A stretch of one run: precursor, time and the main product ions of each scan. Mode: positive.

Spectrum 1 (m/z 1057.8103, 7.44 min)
87.0454:1
98.9845:2
311.2938:2
312.2971:3
313.3007:2
314.3045:1
773.5394:3
774.5396:1
1057.8090:100

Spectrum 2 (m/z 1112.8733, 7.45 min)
81.0704:2
89.0601:4
95.0859:3
283.2627:100
284.2661:17
311.2940:93
312.2973:18
1112.8705:3

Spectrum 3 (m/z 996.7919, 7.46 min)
255.2314:18
256.2349:3
283.2626:100
284.2659:20
311.2937:18
312.2970:4
996.7916:2

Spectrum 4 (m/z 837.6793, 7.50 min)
81.0317:1
87.0445:1
89.0610:1
115.0755:1
117.0912:2
175.1328:1
233.1784:1
553.4092:2
837.6782:100

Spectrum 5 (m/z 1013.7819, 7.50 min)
115.0756:1
117.0911:2
173.1535:1
175.1352:1
200.2404:1
311.2941:1
312.2969:2
313.3006:1
479.3236:2
729.5111:3
730.5136:2
1011.7809:1
1013.7829:100

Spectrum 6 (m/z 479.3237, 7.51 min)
98.9846:91
100.9888:4
124.9376:31
142.9485:2
311.1356:14
479.3232:100

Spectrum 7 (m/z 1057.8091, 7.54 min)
87.0454:3
98.9846:4
117.0926:2
283.2664:1
311.3000:1
312.3035:2
313.3059:1
773.5398:3
774.5576:1
899.6236:1
915.6068:1
1057.8093:100

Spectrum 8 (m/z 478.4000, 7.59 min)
98.9846:100
100.9886:2
124.9376:10
311.1353:6

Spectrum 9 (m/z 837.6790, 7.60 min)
115.0755:1
117.0911:1
553.4064:2
554.4098:1
837.6779:100

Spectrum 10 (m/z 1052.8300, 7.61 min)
89.0601:2
98.9845:9
283.2628:6
307.2627:2
311.2940:100
312.2973:22
537.3943:70
538.3973:41
539.3962:12

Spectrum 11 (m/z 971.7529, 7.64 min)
270.3151:11
537.3943:100
538.3973:35
539.3962:7

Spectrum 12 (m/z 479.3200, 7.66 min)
98.9845:100
100.9888:4
124.9376:17
311.1351:8
479.3230:63

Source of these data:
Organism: Homo sapiens
MS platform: Q Exactive
Preparation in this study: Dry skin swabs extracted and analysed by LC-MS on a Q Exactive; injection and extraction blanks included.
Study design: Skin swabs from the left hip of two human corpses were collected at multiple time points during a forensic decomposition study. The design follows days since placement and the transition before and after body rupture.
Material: skin swab, left hip (dry swab)
Clinical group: post rupture
Time: 12 days since placement
Study: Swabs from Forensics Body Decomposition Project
